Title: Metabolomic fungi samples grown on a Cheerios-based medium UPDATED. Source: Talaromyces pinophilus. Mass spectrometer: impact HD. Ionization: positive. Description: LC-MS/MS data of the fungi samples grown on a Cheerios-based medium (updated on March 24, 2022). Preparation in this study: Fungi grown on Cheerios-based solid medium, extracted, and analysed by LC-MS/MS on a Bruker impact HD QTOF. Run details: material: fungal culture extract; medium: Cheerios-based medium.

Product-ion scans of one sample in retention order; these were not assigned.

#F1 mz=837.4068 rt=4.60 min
175.0746/0.119;
215.0693/0.164;
227.0691/0.087;
229.0849/0.124;
231.0653/0.221;
245.0813/0.163;
255.0651/0.137;
257.0782/0.089;
273.0755/0.309;
274.0781/0.087;
291.0870/0.339;
309.1847/0.104;
311.1999/0.123;
337.1794/0.379;
338.1822/0.109;
339.1942/0.142;
355.1902/0.280;
357.2055/0.267;
365.1759/0.190;
373.2013/0.150;
383.1848/0.607;
384.1872/0.210;
391.2141/0.111;
401.1954/0.628;
402.2009/0.171;
419.2076/1.000;
420.2104/0.283;
421.2190/0.211

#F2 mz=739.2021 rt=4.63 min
363.0846/0.537;
364.0881/0.103;
381.0952/1.000;
382.0993/0.203

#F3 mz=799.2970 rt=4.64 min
97.0627/0.057;
123.0415/0.080;
137.0567/0.070;
181.0797/0.055;
193.0828/0.070;
195.0975/0.049;
223.0926/0.049;
251.1201/0.052;
341.1022/0.241;
342.1038/0.069;
343.1218/0.095;
344.1230/0.054;
363.0835/0.579;
364.0878/0.115;
381.0941/1.000;
382.1005/0.288;
395.1053/0.072;
437.1910/0.195;
438.1931/0.115;
439.2007/0.082;
439.3386/0.066;
441.2002/0.134;
441.2621/0.198;
443.1908/0.049;
443.2205/0.060;
459.1982/0.051;
469.3492/0.142;
470.3514/0.056

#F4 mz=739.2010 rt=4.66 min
363.0844/0.560;
364.0881/0.085;
381.0953/1.000;
382.0973/0.204

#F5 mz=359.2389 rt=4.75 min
97.0631/0.043;
113.0577/0.050;
121.0634/0.042;
123.0786/0.041;
137.0940/0.039;
151.1485/0.039;
195.1338/0.043;
257.0445/0.416;
258.0485/0.105;
271.0610/0.092;
272.0611/0.061;
286.0464/0.044;
298.0824/0.066;
301.0668/0.188;
313.0701/0.069;
313.1078/0.724;
314.1074/0.171;
315.0845/0.041;
323.0917/0.075;
326.0775/0.528;
327.0847/0.944;
328.0871/0.146;
329.0912/0.044;
341.1024/0.537;
342.1048/0.392;
343.1137/0.050;
357.1333/0.941;
359.2380/1.000

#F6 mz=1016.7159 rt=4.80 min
173.1277/0.126;
201.1223/0.341;
202.1252/0.044;
207.0966/0.057;
306.1633/0.049;
515.3687/0.234;
516.3738/0.053;
614.4386/1.000;
615.4420/0.408;
616.4412/0.068

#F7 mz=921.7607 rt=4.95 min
123.0416/0.071;
123.0774/0.074;
165.1609/0.066;
181.0838/0.121;
183.1709/0.051;
201.1223/0.107;
223.0913/0.067;
235.1307/0.053;
249.1107/0.062;
357.1307/0.175;
358.1345/0.063;
361.3456/0.146;
379.3561/0.421;
380.3527/0.063;
407.3497/0.409;
408.3506/0.119;
425.3628/1.000;
426.3651/0.149;
445.2682/0.052;
451.2289/0.053;
461.3819/0.070;
483.3648/0.093;
529.2188/0.083;
557.3831/0.051;
608.3811/0.058;
656.4429/0.222;
657.4514/0.061;
678.4240/0.081

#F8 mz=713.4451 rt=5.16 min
97.0630/0.048;
115.0725/0.043;
123.0399/0.107;
123.0774/0.059;
128.1058/0.198;
137.0553/0.073;
153.0484/0.042;
195.0998/0.057;
197.0798/0.041;
229.1522/0.073;
235.1312/0.051;
237.1086/0.111;
239.1284/0.042;
249.1072/0.081;
255.1191/0.063;
257.1476/0.058;
267.1189/0.044;
281.1366/0.059;
293.1763/0.040;
295.1491/0.059;
323.1429/0.065;
351.1754/0.048;
385.1864/0.045;
397.1898/0.045;
421.2342/0.042;
423.1604/0.041;
557.3770/0.061;
713.4457/1.000

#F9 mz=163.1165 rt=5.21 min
92.0480/0.071;
93.0556/0.134;
105.0560/0.351;
106.0635/0.650;
113.0554/0.195;
119.0536/0.420;
120.0426/0.302;
120.0785/0.348;
121.0864/0.172;
126.0612/0.140;
127.0691/0.120;
133.0523/0.058;
134.0948/0.395;
137.0470/0.044;
141.0844/0.267;
142.0868/0.054;
148.0740/1.000;
148.1154/0.043;
149.0760/0.082;
149.1178/0.562;
150.1219/0.061

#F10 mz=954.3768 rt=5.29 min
123.0409/0.103;
137.0565/0.150;
197.0758/0.068;
221.0792/0.092;
237.1075/0.169;
269.1164/0.070;
311.1239/0.111;
337.1379/0.068;
337.1798/0.420;
338.1836/0.109;
343.1245/0.069;
351.1911/0.219;
379.1911/1.000;
380.1964/0.264;
397.2007/0.325;
412.1740/0.692;
413.1773/0.172;
439.2137/0.798;
440.2168/0.302;
441.2074/0.070;
483.2146/0.069;
511.3978/0.208;
512.4010/0.149;
515.1053/0.092;
516.1664/0.344;
650.3999/0.281;
651.4033/0.127;
954.3807/0.239

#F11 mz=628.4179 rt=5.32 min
123.0411/0.180;
123.0786/0.096;
137.0546/0.072;
148.0580/0.132;
179.0685/0.061;
179.1073/0.076;
181.0842/0.090;
195.0992/0.070;
197.0764/0.109;
199.1058/0.100;
209.0796/0.100;
249.1057/0.105;
253.1049/0.084;
255.1168/0.088;
263.2377/0.063;
281.2523/0.064;
307.1501/0.055;
327.1446/0.055;
334.3085/0.383;
335.3138/0.107;
341.1614/0.066;
362.3085/0.055;
380.3156/0.090;
381.3179/0.059;
463.3520/0.054;
481.3602/0.064;
625.1528/1.000;
626.1551/0.931

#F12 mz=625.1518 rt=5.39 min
123.0412/0.032;
137.0572/0.033;
181.0833/0.039;
328.1329/0.027;
329.1547/0.030;
475.9966/0.027;
540.0074/0.064;
558.0223/0.045;
622.0280/0.630;
623.0323/0.131;
623.3666/0.027;
625.1522/1.000

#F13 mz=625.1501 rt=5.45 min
97.0632/0.030;
123.0400/0.044;
181.0826/0.032;
195.0962/0.028;
209.0789/0.048;
309.1305/0.037;
477.9825/0.027;
540.0029/0.084;
541.0071/0.030;
558.0165/0.048;
622.0302/0.673;
623.0330/0.147;
625.1525/1.000

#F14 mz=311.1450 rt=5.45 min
95.0827/0.368;
97.0621/0.376;
109.1001/0.331;
111.0790/0.289;
123.0412/0.347;
123.0774/0.715;
123.1129/0.326;
125.0956/0.339;
145.0968/0.356;
151.0720/0.368;
153.0890/0.310;
169.0862/0.297;
179.1472/0.301;
181.0821/1.000;
221.1180/0.423;
237.1066/0.578;
251.1213/0.544;
311.1455/0.640

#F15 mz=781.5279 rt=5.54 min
123.0397/0.116;
137.0579/0.063;
137.0946/0.049;
179.0673/0.063;
181.0810/0.065;
195.0980/0.056;
197.0770/0.067;
209.0768/0.082;
223.0926/0.044;
251.1196/0.085;
253.1046/0.066;
255.1199/0.049;
267.1178/0.053;
281.1375/0.056;
323.1444/0.082;
329.1530/0.051;
341.2713/0.055;
343.1142/0.048;
367.1745/0.057;
387.1942/0.054;
399.2043/0.051;
465.2468/0.082;
467.2013/0.048;
479.3361/0.099;
480.3432/0.060;
523.2801/0.081;
693.4792/0.058;
781.5292/1.000

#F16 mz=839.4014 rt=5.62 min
151.0374/0.393;
209.0428/0.098;
209.0775/0.042;
671.3563/0.065;
689.3680/1.000;
690.3711/0.402;
691.3777/0.101

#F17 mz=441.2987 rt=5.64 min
81.0707/0.600;
95.0845/0.630;
99.0785/0.652;
107.0853/0.671;
121.0609/0.478;
121.1016/0.537;
123.0787/1.000;
123.1127/0.621;
133.1002/0.615;
135.1178/0.820;
137.0555/0.646;
151.0401/0.624;
161.1308/0.689;
173.0938/0.677;
179.0682/0.854;
181.0837/0.534;
197.0774/0.842;
209.0749/0.596;
213.1269/0.484;
225.1283/0.938;
237.1107/0.885;
251.1265/0.522;
253.1575/0.534;
255.1204/0.745;
395.2997/0.988;
405.2790/0.640;
423.2912/0.541;
441.3030/0.667

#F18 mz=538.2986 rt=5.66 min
123.0411/0.304;
123.1153/0.075;
138.0636/0.302;
151.0713/0.531;
152.0798/0.351;
153.0836/0.076;
154.0583/0.213;
165.0859/0.149;
166.0989/0.118;
181.0837/0.198;
209.0763/0.110;
237.1073/0.158;
251.0914/0.074;
251.1255/0.114;
253.1066/0.090;
265.1368/0.073;
266.1484/0.305;
267.1183/0.106;
279.1156/0.102;
280.1643/0.301;
281.1677/0.126;
293.1326/0.072;
295.1515/0.204;
309.1653/1.000;
310.1726/0.246;
353.1543/0.097;
439.2354/0.076;
536.3868/0.089

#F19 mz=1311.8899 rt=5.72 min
249.1074/0.315;
312.1547/0.061;
362.3401/0.203;
380.3520/0.256;
381.3545/0.051;
390.3358/0.141;
408.3467/0.490;
409.3500/0.136;
426.3573/0.339;
427.3615/0.087;
473.3736/0.070;
491.3840/0.309;
492.3878/0.094;
501.3522/0.098;
509.3944/0.261;
510.3972/0.098;
560.4047/0.064;
578.4164/1.000;
579.4189/0.372;
580.4224/0.085;
596.4276/0.055;
620.4263/0.082;
628.4526/0.070;
638.4368/0.529;
639.4403/0.184;
656.4480/0.737;
657.4503/0.284;
658.4550/0.054

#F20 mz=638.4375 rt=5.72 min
72.0791/0.048;
181.0948/0.053;
189.0861/0.049;
199.1064/0.375;
227.1015/0.137;
243.1337/0.075;
263.2739/0.090;
291.2666/0.124;
308.2918/0.081;
362.3408/1.000;
363.3444/0.311;
364.3446/0.044;
390.3351/0.126;
463.3898/0.183;
464.3951/0.074;
473.3753/0.046;
491.3813/0.183;
492.3875/0.065;
550.4198/0.051;
560.4019/0.041;
578.4151/0.184;
579.4211/0.062;
635.4031/0.067

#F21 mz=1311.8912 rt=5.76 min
148.0588/0.047;
249.1074/0.292;
362.3413/0.184;
363.3434/0.045;
380.3499/0.042;
390.3364/0.096;
408.3474/0.411;
409.3499/0.114;
426.3594/0.063;
491.3834/0.088;
509.3947/0.133;
510.4000/0.043;
557.3792/0.053;
578.4154/0.091;
596.4263/0.068;
610.4425/0.050;
620.4278/0.074;
628.4535/0.076;
638.4379/0.471;
639.4409/0.177;
640.4463/0.043;
656.4491/1.000;
657.4528/0.405;
658.4545/0.090

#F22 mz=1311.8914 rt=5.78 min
148.0611/0.102;
199.1076/0.053;
227.0999/0.067;
249.1077/0.488;
362.3423/0.255;
363.3469/0.099;
380.3605/0.055;
390.3363/0.163;
408.3493/0.586;
409.3497/0.110;
426.3568/0.126;
491.3899/0.053;
509.3954/0.238;
510.4011/0.055;
578.4136/0.101;
579.4131/0.057;
596.4218/0.117;
610.4396/0.061;
620.4292/0.077;
628.4537/0.129;
638.4380/0.498;
639.4446/0.137;
640.4560/0.050;
656.4471/1.000;
657.4554/0.457;
658.4483/0.051;
678.4272/0.117;
679.4429/0.089

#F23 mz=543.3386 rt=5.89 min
407.2402/1.000;
408.2430/0.220;
543.3408/0.269

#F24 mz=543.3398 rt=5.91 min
109.0648/0.042;
111.0776/0.041;
113.0582/0.047;
121.0601/0.059;
123.0381/0.096;
125.0191/0.050;
135.1144/0.045;
164.0738/0.052;
181.0813/0.154;
193.0826/0.063;
195.1003/0.099;
207.0973/0.065;
209.0792/0.088;
219.0986/0.041;
223.0921/0.101;
235.1283/0.057;
237.1062/0.094;
239.1225/0.079;
253.1026/0.086;
255.1172/0.054;
267.1223/0.051;
279.1228/0.053;
313.1584/0.046;
407.2386/1.000;
408.2419/0.207;
532.3484/0.045;
541.3026/0.062;
543.3442/0.258

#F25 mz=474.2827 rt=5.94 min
97.0631/0.094;
109.0991/0.107;
115.0744/0.124;
123.0394/0.109;
123.0773/0.191;
123.1154/0.128;
135.1162/0.134;
139.0739/0.198;
151.0694/0.106;
165.0905/0.164;
176.1078/0.080;
178.1182/0.150;
181.0807/0.185;
183.0633/0.117;
195.1009/0.109;
197.0786/0.128;
209.0766/0.222;
211.0983/0.088;
237.1116/0.087;
239.0903/0.087;
250.1072/0.133;
255.1206/0.086;
265.1441/0.080;
268.1181/0.082;
281.1358/0.111;
418.2154/0.186;
420.2361/0.167;
474.2819/1.000

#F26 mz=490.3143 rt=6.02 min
123.0419/0.016;
123.0795/0.015;
179.1021/0.010;
241.0869/0.011;
277.1415/0.013;
432.2395/0.034;
434.2504/0.076;
451.3136/0.010;
487.3631/0.051;
488.2998/0.245;
488.3718/0.033;
490.3153/1.000

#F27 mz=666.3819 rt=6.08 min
123.0403/0.055;
151.0711/0.120;
152.0793/0.060;
266.1478/0.094;
280.1628/0.104;
295.1501/0.213;
296.1567/0.040;
309.1658/0.131;
407.2397/1.000;
408.2434/0.230;
423.2351/0.116;
567.3159/0.058

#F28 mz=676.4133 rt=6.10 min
123.0383/0.076;
137.0557/0.046;
163.0729/0.046;
181.0820/0.058;
195.0976/0.049;
204.0611/0.143;
209.0755/0.066;
251.1274/0.059;
255.1254/0.073;
321.1322/0.091;
329.1569/0.046;
348.2881/0.123;
349.1254/0.050;
367.1353/0.048;
403.1951/0.050;
423.2151/0.054;
485.3737/0.094;
503.3807/0.140;
504.3801/0.055;
529.3607/0.142;
530.3629/0.054;
581.2442/0.066;
616.3915/0.129;
617.3885/0.046;
673.4113/0.074;
673.4731/0.053;
674.3891/0.590;
676.4158/1.000

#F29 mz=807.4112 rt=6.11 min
151.0377/0.502;
152.0411/0.045;
245.0437/0.227;
263.0543/1.000;
264.0575/0.146;
639.3693/0.108;
640.3722/0.045;
657.3791/0.160;
658.3824/0.076

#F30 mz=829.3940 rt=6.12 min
285.0362/0.846;
286.0391/0.124;
435.0694/0.050;
679.3610/1.000;
680.3659/0.413;
681.3692/0.088;
829.3937/0.137

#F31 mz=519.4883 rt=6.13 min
97.0633/0.059;
123.0411/0.081;
123.0788/0.039;
123.1150/0.812;
124.1206/0.080;
137.0555/0.038;
177.0916/0.037;
179.0676/0.050;
179.1060/0.044;
181.0852/0.047;
197.0786/0.039;
205.0829/0.036;
237.1069/0.049;
247.0927/0.042;
255.1212/0.064;
320.2199/0.034;
380.3524/0.216;
381.3551/0.047;
418.4046/0.060;
444.3873/0.095;
446.3995/0.783;
447.4006/0.328;
448.4048/0.034;
459.3484/0.034;
517.2777/0.036;
517.3798/0.228;
517.4730/0.114;
519.4893/1.000

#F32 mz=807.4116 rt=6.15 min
123.0400/0.055;
151.0375/0.714;
152.0417/0.090;
193.0819/0.062;
195.0999/0.041;
209.0762/0.055;
245.0451/0.211;
263.0551/1.000;
264.0578/0.172;
639.3704/0.107;
640.3698/0.055;
657.3799/0.204;
658.3817/0.099

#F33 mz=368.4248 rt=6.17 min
95.0828/0.019;
98.0574/0.014;
109.0993/0.016;
121.0608/0.011;
123.0393/0.039;
123.0767/0.026;
125.0943/0.009;
137.0557/0.011;
179.0671/0.025;
179.1060/0.012;
183.0629/0.016;
193.0798/0.010;
209.0775/0.032;
211.0940/0.009;
223.0957/0.015;
237.1100/0.024;
284.2928/0.013;
308.2949/0.232;
309.2993/0.046;
326.3050/0.011;
366.3186/0.012;
368.4251/1.000

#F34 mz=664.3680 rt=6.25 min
123.0408/0.168;
138.0627/0.076;
151.0717/0.280;
181.0851/0.069;
197.0765/0.086;
266.1483/0.241;
279.1552/0.135;
293.1362/0.865;
294.1416/0.112;
307.1507/1.000;
308.1563/0.189;
309.1675/0.451;
310.1702/0.067;
317.1856/0.124;
329.1569/0.068;
345.1810/0.205;
347.1967/0.111;
375.1927/0.336;
389.1718/0.103;
407.2406/0.767;
408.2429/0.216;
421.2202/0.480;
422.2255/0.080;
423.2353/0.150;
449.2653/0.385;
450.2695/0.091;
523.3418/0.072;
565.2981/0.104

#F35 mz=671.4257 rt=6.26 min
261.0749/0.028;
360.2142/0.404;
361.2179/0.089;
407.2405/0.389;
408.2439/0.089;
615.3622/0.039;
616.3676/0.018;
669.4088/0.017;
671.4255/1.000

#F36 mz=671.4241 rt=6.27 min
151.0706/0.042;
360.2139/0.611;
361.2178/0.122;
407.2400/0.625;
408.2437/0.117;
615.3615/0.042;
669.4069/0.027;
671.4249/1.000

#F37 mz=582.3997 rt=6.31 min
136.0745/0.091;
141.0527/0.051;
169.0484/0.203;
179.0323/0.085;
190.1209/0.054;
202.1216/0.193;
203.1057/0.100;
204.1365/0.298;
205.1395/0.044;
220.1321/0.076;
230.1166/0.891;
231.1195/0.144;
232.1320/1.000;
233.1353/0.161;
248.1271/0.237;
258.1111/0.180;
260.1269/0.128;
276.1222/0.776;
277.1244/0.135;
278.1365/0.091;
294.1325/0.285;
295.1369/0.051;
302.1016/0.167;
304.1165/0.413;
305.1199/0.076;
322.1282/0.482;
323.1309/0.100;
378.1899/0.077

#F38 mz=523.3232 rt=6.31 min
465.2462/0.127;
521.3083/1.000;
523.3223/0.218

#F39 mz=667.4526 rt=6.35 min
123.0403/0.248;
123.0790/0.114;
137.0559/0.314;
181.0821/0.131;
193.0796/0.132;
197.0799/0.131;
209.0749/0.164;
223.0942/0.127;
237.1077/0.178;
245.1255/0.128;
255.1172/0.140;
267.1220/0.136;
323.1467/0.120;
329.1577/0.113;
347.1965/0.198;
360.2126/0.247;
367.1738/0.125;
369.1916/0.123;
375.1925/0.400;
376.1939/0.120;
397.1834/0.163;
407.2474/0.151;
421.2712/0.159;
449.2636/1.000;
450.2656/0.244;
523.3369/0.176;
622.4056/0.216;
665.3885/0.147

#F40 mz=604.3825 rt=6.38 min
109.0639/0.035;
123.0408/0.105;
123.0790/0.058;
137.0568/0.068;
181.0831/0.066;
195.1009/0.050;
197.0784/0.043;
209.0771/0.061;
211.0929/0.049;
237.1087/0.039;
251.1115/0.042;
253.1025/0.042;
255.1196/0.067;
279.1587/0.135;
295.1526/0.037;
313.1624/0.051;
325.1580/0.061;
329.1574/0.045;
353.1765/0.093;
407.2447/0.054;
435.2282/0.045;
535.3214/0.062;
546.3082/0.036;
547.3138/0.063;
548.3165/0.067;
601.4486/0.044;
602.3661/0.549;
604.3829/1.000

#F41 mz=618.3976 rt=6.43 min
295.0983/0.063;
369.1708/0.054;
560.3184/0.104;
561.3171/0.041;
562.3344/0.088;
615.4591/0.042;
616.3824/0.901;
618.3966/1.000

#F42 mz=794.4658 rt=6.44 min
123.0415/0.144;
123.0766/0.073;
138.0626/0.069;
151.0707/0.079;
166.0931/0.069;
181.0816/0.086;
193.0800/0.070;
209.0791/0.122;
223.0936/0.082;
235.1317/0.068;
253.1037/0.074;
255.1192/0.115;
266.1478/0.250;
279.1566/0.219;
280.1625/0.116;
295.1516/0.141;
309.1674/0.082;
341.1588/0.071;
381.1860/0.083;
407.2404/1.000;
408.2453/0.183;
423.2332/0.402;
535.3226/0.541;
536.3284/0.131;
551.3168/0.110;
565.3358/0.115;
695.4010/0.132;
792.4910/0.110

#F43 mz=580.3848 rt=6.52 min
184.0963/0.031;
200.1060/0.037;
202.1211/0.063;
228.1011/0.069;
246.1111/0.065;
260.1636/0.028;
274.1060/0.050;
276.1936/0.037;
302.1741/0.260;
303.1766/0.045;
304.1896/0.049;
306.1694/0.037;
330.1693/0.151;
331.1725/0.033;
348.1796/0.120;
349.1823/0.028;
362.2311/0.146;
363.2357/0.043;
376.2465/0.082;
404.2422/0.297;
405.2459/0.085;
422.2540/0.050;
478.3164/0.239;
479.3186/0.074;
480.3282/0.028;
506.3106/0.041;
524.3212/0.103;
580.3846/1.000

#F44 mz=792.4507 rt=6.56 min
123.0392/0.135;
137.0551/0.126;
151.0366/0.108;
151.0726/0.118;
183.0630/0.084;
195.0981/0.132;
197.0777/0.198;
209.0748/0.149;
211.0906/0.099;
237.1061/0.090;
255.1185/0.145;
263.0560/0.081;
266.1483/0.248;
293.1338/0.215;
307.1499/0.526;
309.1670/0.187;
329.1544/0.090;
369.1882/0.098;
403.1961/0.099;
407.2415/1.000;
408.2456/0.214;
415.1902/0.174;
421.2191/0.600;
422.2255/0.259;
503.2747/0.114;
549.3046/0.098;
577.3562/0.083;
693.3873/0.133

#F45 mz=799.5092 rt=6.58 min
123.0397/0.008;
151.0723/0.018;
219.1234/0.013;
266.1490/0.015;
279.1561/0.162;
280.1593/0.024;
343.1187/0.007;
360.2137/0.029;
407.2405/0.164;
408.2444/0.043;
488.2980/0.097;
489.2991/0.031;
504.2783/0.008;
578.3507/0.010;
663.4078/0.181;
664.4119/0.067;
665.4166/0.015;
743.4448/0.016;
744.4485/0.008;
797.4959/0.018;
799.5091/1.000

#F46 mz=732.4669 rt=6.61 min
504.2776/0.006;
602.3304/0.007;
676.4036/0.048;
677.4070/0.019;
730.4522/0.081;
732.4673/1.000

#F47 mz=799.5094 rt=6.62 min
151.0709/0.031;
219.1215/0.027;
279.1554/0.024;
407.2402/0.446;
408.2434/0.128;
488.2975/0.388;
489.3023/0.102;
490.3068/0.019;
578.3517/0.021;
663.4105/0.130;
664.4147/0.056;
799.5090/1.000

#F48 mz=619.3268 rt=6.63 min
313.1064/0.167;
341.1021/1.000;
342.1052/0.200;
343.1159/0.156;
353.1388/0.047;
601.3179/0.055;
619.3275/0.257

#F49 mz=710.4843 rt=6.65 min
179.0329/0.107;
256.1328/0.167;
260.1266/0.109;
284.1276/0.792;
285.1308/0.152;
286.1423/0.437;
302.1378/0.724;
303.1417/0.145;
304.1527/0.170;
312.1221/0.296;
314.1374/0.196;
330.1327/1.000;
331.1362/0.207;
332.1490/0.170;
348.1436/0.646;
349.1475/0.122;
358.1287/0.260;
358.2003/0.264;
374.1225/0.230;
376.1390/0.956;
377.1414/0.191;
386.1961/0.535;
387.1993/0.131;
394.1489/0.170;
404.2067/0.248;
450.2121/0.160;
460.2695/0.110;
506.2748/0.119

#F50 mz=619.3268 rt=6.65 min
313.1065/0.170;
326.0784/0.042;
341.1016/1.000;
342.1049/0.199;
343.1154/0.133;
353.1376/0.048;
601.3171/0.050;
619.3276/0.267

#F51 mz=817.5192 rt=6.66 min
123.0401/0.006;
253.1014/0.006;
645.4016/0.012;
646.4124/0.009;
732.4635/0.006;
761.4566/0.031;
762.4558/0.012;
814.5308/0.014;
815.5247/0.007;
817.5190/1.000
